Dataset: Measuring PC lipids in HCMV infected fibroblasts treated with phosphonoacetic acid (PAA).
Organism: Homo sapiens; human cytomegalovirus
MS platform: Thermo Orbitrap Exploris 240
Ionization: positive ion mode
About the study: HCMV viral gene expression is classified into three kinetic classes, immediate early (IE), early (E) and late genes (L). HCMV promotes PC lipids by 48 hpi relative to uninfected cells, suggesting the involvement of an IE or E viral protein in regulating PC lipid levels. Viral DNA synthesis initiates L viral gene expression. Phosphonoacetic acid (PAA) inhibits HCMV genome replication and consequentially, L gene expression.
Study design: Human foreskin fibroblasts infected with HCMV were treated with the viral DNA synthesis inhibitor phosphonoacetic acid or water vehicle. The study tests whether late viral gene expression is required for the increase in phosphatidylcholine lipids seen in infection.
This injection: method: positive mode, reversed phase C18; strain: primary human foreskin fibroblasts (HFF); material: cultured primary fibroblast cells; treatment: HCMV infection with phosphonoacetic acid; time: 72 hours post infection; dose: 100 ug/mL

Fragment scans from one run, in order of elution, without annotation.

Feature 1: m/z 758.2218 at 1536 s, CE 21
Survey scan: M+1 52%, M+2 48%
{"peak_list": [[758.2208,1000],[299.0616,344],[359.0286,190],[415.0364,186],[429.0883,134],[355.0695,117],[503.1071,106],[281.0514,94],[239.0948,84],[225.0424,82],[221.0846,75],[149.0452,50],[341.0186,40],[167.0555,37]]}

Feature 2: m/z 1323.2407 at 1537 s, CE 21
{"peak_list": [[203.0858,1000],[781.1412,254],[692.0988,252],[1023.2929,248],[923.8522,230],[255.9921,209],[270.0446,205]]}

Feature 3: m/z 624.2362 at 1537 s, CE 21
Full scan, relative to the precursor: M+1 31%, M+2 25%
{"peak_list": [[624.2349,1000],[295.1020,563],[225.0429,352],[221.0851,328],[239.0961,289],[506.1454,269],[553.6309,252],[203.0594,241],[167.2180,241],[351.3942,240],[226.2790,239],[87.9876,226],[175.1059,226],[396.2015,210]]}

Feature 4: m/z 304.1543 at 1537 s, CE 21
{"peak_list": [[100.3623,1000],[185.6613,968],[177.4252,949],[123.4457,933],[180.3376,933],[139.7448,899],[223.4186,885],[110.0045,884],[71.8065,874]]}

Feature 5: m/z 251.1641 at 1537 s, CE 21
{"peak_list": [[251.1634,1000],[223.0752,262],[53.0299,178],[157.1478,169],[182.8265,167],[75.9527,156],[225.9066,153],[176.1382,135]]}

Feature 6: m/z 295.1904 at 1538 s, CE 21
{"peak_list": [[90.9768,1000],[158.9639,734],[295.1905,632],[90.9735,272],[221.9912,264],[167.1091,240]]}

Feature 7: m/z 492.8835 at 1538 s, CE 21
{"peak_list": [[203.0852,1000],[102.1276,908],[158.9642,517],[144.8813,152]]}

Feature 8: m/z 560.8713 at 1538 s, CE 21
{"peak_list": [[202.0898,1000],[64.9772,732],[73.2047,570],[424.8973,552],[178.5739,550],[109.5657,526],[60.2207,499],[81.5530,474],[69.1849,467],[206.3562,466],[225.3029,449],[230.6234,441]]}

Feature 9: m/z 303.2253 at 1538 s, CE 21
{"peak_list": [[102.1277,1000],[220.9332,330],[273.9346,296],[211.8529,281],[79.1052,249]]}

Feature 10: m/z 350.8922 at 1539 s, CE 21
{"peak_list": [[203.0856,1000],[309.9445,382],[291.9322,279],[234.0913,205],[221.9740,197]]}

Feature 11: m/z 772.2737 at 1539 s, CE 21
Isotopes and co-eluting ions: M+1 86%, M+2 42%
{"peak_list": [[772.2736,1000],[641.5036,389],[332.2333,376],[117.0270,367],[641.5773,365],[570.7769,331],[615.6787,326]]}

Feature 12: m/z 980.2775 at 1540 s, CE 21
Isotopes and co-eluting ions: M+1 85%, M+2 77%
{"peak_list": [[980.2825,1000],[295.1043,531],[795.5385,522],[689.5034,519],[334.6705,516],[965.1252,499],[102.9865,486],[115.9505,455],[374.8488,448]]}
